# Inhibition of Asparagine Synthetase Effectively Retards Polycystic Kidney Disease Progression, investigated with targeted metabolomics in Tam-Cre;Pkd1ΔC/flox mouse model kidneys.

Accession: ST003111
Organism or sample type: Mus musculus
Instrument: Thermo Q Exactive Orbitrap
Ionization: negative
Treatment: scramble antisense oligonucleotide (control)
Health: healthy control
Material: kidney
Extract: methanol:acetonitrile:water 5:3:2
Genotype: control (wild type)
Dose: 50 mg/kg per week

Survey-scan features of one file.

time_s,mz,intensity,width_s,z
148,168.989,7.7e4,1,-
148,808.509,1.4e5,5,-
148,870.618,8.8e4,7,-
149,743.487,3.0e5,3,-
149,429.286,2.3e5,2,-
149,341.270,2.1e5,2,-
149,369.301,2.1e5,2,-
149,375.309,1.3e5,6,-
149,599.508,1.2e5,1,-
149,114.020,8.3e4,4,-
149,88.615,6.9e4,1,-
149,116.926,6.3e5,7,-
149,299.202,4.2e5,2,-
149,629.497,2.3e5,1,1
149,699.579,1.1e5,2,-
149,408.269,1.0e5,12,-
149,275.202,9.5e4,1,-
149,263.202,9.0e4,1,-
149,160.943,7.6e4,5,-
149,614.563,6.5e4,6,-
149,760.513,6.4e4,3,-
149,531.391,2.8e5,2,1
149,601.523,1.2e5,2,-
150,97.328,2.3e5,2,-
150,807.502,2.1e5,4,-
150,97.066,1.2e5,13,-
150,136.965,7.7e4,4,-
150,119.035,7.0e4,5,-
150,143.035,6.4e4,4,-
150,533.352,3.9e5,24,-
150,461.291,1.7e5,1,-
150,160.937,1.5e5,3,-
150,375.278,1.3e5,3,-
150,261.985,8.9e4,2,-
150,526.203,8.3e4,3,-
150,102.020,6.6e4,4,-
150,517.354,6.1e4,3,-
150,389.273,1.6e5,5,-
150,529.277,1.2e5,2,-
150,227.093,9.5e4,7,-
